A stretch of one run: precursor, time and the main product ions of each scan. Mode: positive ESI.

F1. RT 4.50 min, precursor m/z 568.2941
strong (>30%): 99.0430 568.2928
medium (5-30%): 347.1724 143.0672 187.1266 457.1521 191.0145 321.1497
weak (<5%): 89.0606 315.1815 565.3298 273.1823 395.1195 100.0436 201.1603 549.3296 555.8363 131.0185 287.0929 287.1812 298.1435 491.1434 551.2852 187.9480 407.2418 207.1178 376.1565 548.3302 179.1087 183.1339 227.1181 295.0601 490.1664 524.2812 127.0927 257.1763

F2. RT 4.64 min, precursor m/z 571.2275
strong (>30%): 569.2911 571.2259
medium (5-30%): 569.3488 177.1253 569.2023 159.1146 157.0974 457.1995 165.0912 319.1559 387.1695
weak (<5%): 127.0404 93.0685 471.7970 324.1830 387.6515 389.1494 276.1777 455.0986 213.1780 321.2279 491.1877 526.5008 141.0833 175.1442 203.0483 331.1489 342.1520 444.2316 497.2903 145.0493 364.0428 407.2366 507.7314 184.1122 276.1373

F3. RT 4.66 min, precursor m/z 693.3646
strong (>30%): 693.3627 649.3808 650.3774
medium (5-30%): 424.3274 607.3712 89.0625 283.1475 285.1706 427.2883 590.3423 99.0325 269.1746 406.3223 494.2816 662.3336 93.0726 261.1922 445.7498 393.2444 691.3599 79.0540 349.1925 349.2289 473.3056 511.2427 123.0950 470.2023 421.2527 331.1632 418.1517 603.7623 608.3601 179.0641 468.1842 387.2341 167.0987

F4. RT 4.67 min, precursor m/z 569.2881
strong (>30%): 569.2921
medium (5-30%): 567.2775 526.4949 480.2680 231.0428 323.1679
weak (<5%): 542.5598 277.0659 287.2610 303.2401 147.1211 358.1146 471.2252 146.1044 249.9407 285.2668 339.1271 351.0666 413.1205 398.9520 180.1063 284.1235 334.8896 487.2186 167.0729 553.1642 179.0652 417.1319 115.0547 274.2486 479.2310 517.1906 547.5324 566.8392 455.0058 527.0130

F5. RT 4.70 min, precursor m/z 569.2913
strong (>30%): 569.2926
medium (5-30%): 479.2606 567.2608 471.2130 471.4008 247.0452 177.0626 530.6734 130.9927 176.1500 185.0341 85.0272 159.1055 313.1208 526.5070 161.1322 193.0828 525.0638 409.2506 149.1269 211.0555 235.1472 249.0557 251.1206 494.2049 175.0383 195.9440 457.2054 95.0063 144.0886 266.2330 109.0634 117.0613 307.1991 316.9630 321.2015

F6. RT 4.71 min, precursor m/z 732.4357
strong (>30%): 467.3552 732.4331 449.3447
medium (5-30%): 450.3481 693.3878 468.3599 729.3220 633.3798 283.1700 177.1127 133.0808 651.3863 694.4184 89.0616 487.2005 253.0751 666.9730 87.0578 117.0933 599.7540 123.1201 652.3832 239.1416 716.4020 408.9932 387.2411 552.9598 182.9662 378.2355 567.2946
weak (<5%): 285.1631 449.5133 729.2461 177.0254 195.1009 235.1317

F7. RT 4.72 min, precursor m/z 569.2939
strong (>30%): 569.2928
medium (5-30%): 345.1417 567.2619 245.1172 174.1156 408.2634 317.2008 516.4949 157.1000 195.1175 124.9913 197.1414 209.0925 247.1022 269.2283 364.1393 481.2070 481.7368 539.1381 115.0436 305.0101 427.7940 466.1081 154.1560 159.1114 165.1723 169.1103 275.0629 321.1484 535.5069 146.1005 223.0933 244.9946 333.1013 471.2094 239.2007

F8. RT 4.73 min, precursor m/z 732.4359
strong (>30%): 729.3283 467.3618
medium (5-30%): 730.3406 732.4363 449.3443 133.0829 693.3963 468.3544 651.3945 567.2663 450.3485 255.2471 616.8549 89.0619 270.1290 279.0912 331.1024 461.1995 489.3349 639.2994
weak (<5%): 396.9915 409.0723 715.3922 315.1002 323.2021 699.7404 702.8599 489.3696 237.0525 651.3210 683.2015 157.0985 189.0378 299.0467 388.2328 730.4064

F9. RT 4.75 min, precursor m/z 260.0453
strong (>30%): 224.0620 225.0447 226.0413 260.0447 195.0345
medium (5-30%): 223.0617 186.0260 227.0395 227.0537 148.9904 228.0406 196.0246 229.0440 149.0438 167.0333 233.0320 158.0260 246.0565 186.2181 228.0244 250.0405 159.0209 229.0253 115.0748
weak (<5%): 202.1190 224.9919 251.7709 91.0570 207.0290 208.0296 225.0091 132.9861 174.9144 189.0208 191.0029 243.0026

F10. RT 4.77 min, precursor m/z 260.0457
strong (>30%): 225.0430 224.0626 226.0414 223.0620
medium (5-30%): 227.0378 260.0441 258.1877 187.0118 149.0097 158.0257 210.0134 139.1045 145.0066 212.0075 186.0271 191.0003 167.0282 226.0108 167.0564 248.0543 117.0921 177.0448 209.0082 167.0101
weak (<5%): 223.0254 196.9746 226.9712

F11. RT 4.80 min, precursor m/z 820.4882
strong (>30%): 820.4920 537.3977 555.4081
medium (5-30%): 367.0793 781.4495 133.0856 671.2276 817.2946 556.4134 369.0867 177.1187 309.0869 339.0786 739.4415 368.0845 673.2313 151.1463 539.4145 469.7345 509.1760 818.3187 231.0500 337.0381 714.2690 496.2475 672.2391 249.0639 803.4843 538.3950 259.1207 568.5584 647.3339 710.8760 177.1595 369.1213 495.3719

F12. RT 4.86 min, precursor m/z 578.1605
strong (>30%): 578.1610
medium (5-30%): 386.0807 371.0525 285.0312 351.2514 401.0916 317.0679 395.1074 576.4135 373.1278 349.2288 377.2917 249.0611 388.0698 229.1402 301.0808 292.2318 378.0944 379.1009 387.0807
weak (<5%): 255.0621 147.0424 390.7353 369.7938 179.1402 377.0706 401.1216 570.2202 571.1415 153.0158 265.1897 275.1996 414.7226 130.0653 149.0951 149.1313

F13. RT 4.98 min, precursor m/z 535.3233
strong (>30%): 279.1555
medium (5-30%): 251.1201 240.0852 469.4906 282.1421 363.1627 276.1457 264.0424 307.6788 515.3419 532.2295 176.9354 239.1653 280.1582 406.0143 303.8538 421.0296 188.0801 281.1204 373.1173 519.3062 408.0692 518.2596 296.1107 304.9896
weak (<5%): 159.0261 284.0618 285.1758 305.1244 286.1034 282.0927 297.0392 271.1283 277.0982

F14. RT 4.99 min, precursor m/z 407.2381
strong (>30%): 407.2361 405.2209
medium (5-30%): 367.0916 333.0205 284.1344 328.3681 135.0448 150.1314 199.0326 355.8682 363.1693 167.0664 320.0085 219.0180 360.1736
weak (<5%): 162.0706 109.0290 387.2601 373.9808 376.2711 361.4349 317.0486 309.0132 374.3006

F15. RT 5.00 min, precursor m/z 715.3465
strong (>30%): 715.3480
medium (5-30%): 347.0925 81.0286 712.3267
weak (<5%): 713.3426 130.9938 174.1348 713.4323 237.9885 83.0488 259.0731 359.1390 465.0624 553.3056 539.6786 584.8617 403.2073 593.1047 111.0706 237.0770 275.0675 332.9330 352.2925 383.2060 578.6209 95.0495 269.1741 275.0940 277.2083 673.8041 321.0486 349.2346 617.2177 619.2614 680.7822 123.0815

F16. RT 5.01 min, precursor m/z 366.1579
strong (>30%): 357.1552
medium (5-30%): 185.0421 277.2126 149.0138 357.6597 284.1013 321.0496 335.1472 135.1079 159.9968 247.1046 115.0368 251.0345 177.0089 203.0270 275.1997 322.1185 95.0478 295.2062 145.0460 201.0155 313.1381 147.1086 215.0218 320.1791 277.1808 291.0360 293.0527 308.9970 261.0113 128.9818 335.1856

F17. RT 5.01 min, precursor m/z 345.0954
strong (>30%): 345.0917 343.1224
medium (5-30%): 313.0719 330.0651 284.0626 202.1034 298.9368 299.0869 260.0705 133.0252 283.0515 286.0750 301.0263 314.0390 331.0723 278.9682 298.0346 312.0682 328.0884 181.0128 308.1901 343.2511 200.0804 245.0796 168.0543 302.0335 310.0825 318.3311

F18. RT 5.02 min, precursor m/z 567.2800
strong (>30%): 567.2728
medium (5-30%): 565.2937 479.2692 213.0410 547.5164 133.9677 147.0351 294.1725 267.0613 109.0278 403.1468 373.1448 405.2189 502.0160 147.0538 223.1129 178.1260 249.1165 265.9904 305.1306 155.1047 177.1233 185.0390 189.0346 241.1250 282.1148 565.1606 192.0239 463.1436 477.2447 201.1523 303.1483 453.3666 543.2320 221.1185 235.9895

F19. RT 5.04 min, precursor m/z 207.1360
strong (>30%): 207.1344
medium (5-30%): 79.0526 171.1124 120.0886 147.1160 189.1246 91.0832 159.0674 119.0653 93.0676 95.0913 81.0664 117.0717 180.0855

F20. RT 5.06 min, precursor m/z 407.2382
strong (>30%): 407.2381
medium (5-30%): 405.2178 187.0167 397.1870 362.9998 225.0798 167.0246 235.0715 188.0668 352.1804 185.0344 353.0485 341.1175 389.1108 405.1182 287.0926 355.0034 379.0694

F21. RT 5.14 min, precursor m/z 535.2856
strong (>30%): 535.2867
medium (5-30%): 251.1259 212.1338 307.1499 472.0827 147.0203 520.0182 286.1732 148.1143 331.1115 222.9875 289.2010 359.2522 481.2717 533.4819
weak (<5%): 207.1693 374.1989 514.1143 533.2701 189.1236 193.1184 233.1956 337.0555 436.2833 325.1637 466.1978 489.8615 111.0835 135.0759 475.1600 301.0910 87.0438 266.2457 341.0742 498.2529 165.0875

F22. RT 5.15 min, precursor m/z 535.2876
strong (>30%): 535.2881
medium (5-30%): 251.1270 307.1364 533.2681 217.0969 119.0862 87.0474 97.0251 390.1151 498.3100
weak (<5%): 287.1053 297.1649 109.1016 526.7571 119.0476 457.0738 177.1059 273.0492 405.1251 272.1618 127.0382 464.0050 150.0569 454.9984 221.0520 385.1894 415.0196 233.1489 301.0693 315.0693 332.2197 386.8272 432.0474 435.1617 351.0979 449.9442

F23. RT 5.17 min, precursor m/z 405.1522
strong (>30%): 405.1579 241.0685
medium (5-30%): 403.1369 211.0204 254.9522 294.1585 143.1006 177.0479 185.1227 226.0444 284.0336 241.0424 355.0811 91.0347 274.9426 175.1448 229.0341 310.7092 357.2230 403.2559 150.9955 243.0453 285.1022 349.1727 309.1723 387.0989 181.0453 208.0381 261.0394 294.1217 173.1099 215.0586 165.0085 167.0307 183.0268 191.0658

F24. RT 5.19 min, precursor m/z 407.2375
strong (>30%): 407.2397
medium (5-30%): 241.0688 405.1485 317.1199 235.0839 358.2084 306.0405 91.0384 213.0080 191.0595 405.2367 191.1370 242.0706 346.1355 361.0505 389.1942 321.1593 383.1688 317.0359
weak (<5%): 405.2914 278.1167 338.0943

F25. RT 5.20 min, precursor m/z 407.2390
strong (>30%): 407.2349
medium (5-30%): 242.1133 233.9916 405.2168 147.0283 171.0986 397.6837 253.0771 301.0931 394.2577 313.0934 335.6958 405.2621 241.0575 366.9547 349.2341 391.0099 211.0602 249.1593 345.2948 151.0733 398.8300 203.1018 204.9827 375.1019 245.0436
weak (<5%): 333.0956 211.0191 340.0927 405.1561

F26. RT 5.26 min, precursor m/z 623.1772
strong (>30%): 623.1786 401.0695 416.0915
medium (5-30%): 407.0836 372.0467 320.0372 329.0391 371.0537 392.0682 465.0816 402.0783 402.0497 431.1141 410.0756 384.0708 409.0968 315.7801 415.1252 425.1178 373.0921 609.1554 295.6794
weak (<5%): 320.2090 123.1198 252.9606 323.0245 336.0522 408.1136 233.0358 133.0917 305.0644 578.5910 593.7557 621.3615 283.9803 345.0676

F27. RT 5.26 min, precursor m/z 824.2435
strong (>30%): 425.1197
medium (5-30%): 395.0722 426.1227 410.0948
weak (<5%): 623.1764 623.6816 396.0786 401.0698 416.0932 411.0985 624.1819

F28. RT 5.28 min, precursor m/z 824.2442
strong (>30%): 425.1190
medium (5-30%): 395.0718 426.1226 410.0966
weak (<5%): 396.0759 411.0954

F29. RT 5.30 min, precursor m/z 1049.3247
strong (>30%): 365.0984
medium (5-30%): 707.2059 366.1002 708.2122 335.0494
weak (<5%): 367.1022 709.2155 350.0775 351.0816 336.0512 383.1140

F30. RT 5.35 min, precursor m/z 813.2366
strong (>30%): 425.1196
medium (5-30%): 426.1232 395.0767 411.1014 443.1417 281.1696 410.0998 809.3931 450.0973
weak (<5%): 238.1108 423.2873 81.0811 229.1457 396.0590 661.2589 247.0801 408.2295 665.1613 774.4282 143.0650 672.2012 411.1496 423.0134 473.2902 616.2168 801.3615 284.0427 375.1753 421.2104 423.2266 466.1453 407.2522 338.1702 409.1587 416.0894 426.0755

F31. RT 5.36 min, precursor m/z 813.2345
strong (>30%): 425.1158
medium (5-30%): 426.1160 395.0701 407.2406 410.0966 411.0978 396.0574 692.7291 660.9015 425.0558 349.1631 366.1115 427.1337 428.2569 595.9471 545.3610 633.3149 271.0948 299.1056 632.8190 407.2833 652.2219 233.0523 690.0258 806.3937 454.1338 409.2405 410.0518 457.9024 342.1021 358.1743 367.1751 680.3044 811.4562 147.1100 414.0735

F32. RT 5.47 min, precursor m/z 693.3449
strong (>30%): 693.3430
medium (5-30%): 373.1282 207.1343 469.1978 611.7365 121.1008 364.4360 578.6877 97.0285 295.1457 444.2285 325.0432
weak (<5%): 184.0964 425.9119 328.0809 190.0962 271.1076 425.1023 454.9225 464.8622 489.2008 139.0700 269.1810 285.1074 293.1225 415.9337 443.2719 595.3126 138.1013 369.3081 474.2901 527.2026 544.7988 550.5085 289.1128 291.1106

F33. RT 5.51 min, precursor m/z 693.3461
strong (>30%): 693.3395
medium (5-30%): 455.1315 270.1689 355.6552 251.1183 107.0847 173.1180 302.8488 691.2991 85.0287 269.1691 292.0874 163.0532 309.0591 314.9355 469.2084 165.0527 235.1024 215.1044 250.8995 276.2021 277.2133 568.1481 341.2070 397.2340 531.2922 578.8259 601.0037 165.0415 440.0910 456.1360 463.1429 586.1659 301.1714 491.2920 593.7465

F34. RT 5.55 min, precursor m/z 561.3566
strong (>30%): 561.3603
medium (5-30%): 559.3542 187.1186 333.0395 385.3045 492.1275 173.9787 201.1421 220.0245 481.1842 511.2194 306.8975 490.7152 523.2100 154.9250 375.2208 149.1383 495.9971 559.5641 268.8784 315.1622 368.7408 403.3629 431.2097 504.1902 512.1706 349.1615 403.1834 89.0616 211.0652 523.4207 283.2093 491.1608 227.0216 397.2541 449.1429

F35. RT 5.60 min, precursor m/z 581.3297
strong (>30%): 581.3312
medium (5-30%): 297.1627 279.1571 353.1884 107.0872 359.1822 416.7601 312.0571 452.0794 105.0704 116.0836 177.0535 200.0747 249.1115 256.9771 99.0441 524.0868 496.9971 538.7341 251.2290 360.1123 548.5177
weak (<5%): 85.0262 435.0642 199.1134 269.1008 482.5392 263.2372 393.0418 468.1646 149.0586 277.1487 393.1898 397.0645 417.0537 307.0773

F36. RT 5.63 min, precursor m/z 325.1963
strong (>30%): 323.1420 325.1944
medium (5-30%): 227.0577
weak (<5%): 155.1071 175.1077 177.1154 116.9910 111.0840 298.0737 307.1786

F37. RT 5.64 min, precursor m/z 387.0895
strong (>30%): 331.0800 374.1031 313.0608 165.0506 180.1007 291.2446 82.0376 280.0301 123.0738 313.0284 155.0346 303.0721 370.1217 375.1054 376.6561 373.0844 359.1104
medium (5-30%): 377.0326 273.0971 328.0921 371.2108 165.0898 215.1320 322.9572 357.0888 184.9454 313.1356 327.0832 344.1279 250.9752 321.0512 325.2030 342.0679 288.0589 332.0821 385.2047

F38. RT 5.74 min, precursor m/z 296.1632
strong (>30%): 296.1602 135.0774 131.0468 166.1159
medium (5-30%): 103.0555 81.0698 231.1088 132.0526 136.0801 133.0608 174.9315
weak (<5%): 244.1786 212.0272 131.0894 231.1373 120.0617

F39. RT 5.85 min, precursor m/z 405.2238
strong (>30%): 405.2209
medium (5-30%): 403.1299 373.1046 237.1065 389.0511 221.0329 397.1788 233.0670 329.1015 354.0062 194.9950 341.0223 373.0725
weak (<5%): 137.0914 353.2305 247.0861 266.9915 331.1128 342.1053 187.0296 193.0376 401.8635

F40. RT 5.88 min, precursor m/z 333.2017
strong (>30%): 333.1991
medium (5-30%): 225.1793 150.0620 219.0045 321.9660 331.2090 276.0237 289.1485 315.0126 149.0647 328.9424
weak (<5%): 263.0006

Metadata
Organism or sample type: Citrus sinensis
MS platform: maXis 4G
Study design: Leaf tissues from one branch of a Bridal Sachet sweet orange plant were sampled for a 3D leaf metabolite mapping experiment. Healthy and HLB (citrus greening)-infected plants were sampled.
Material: leaf
Extract: ethanol (100%)
Project: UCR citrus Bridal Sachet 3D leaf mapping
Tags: citrus, orange, HLB, greening, leaf
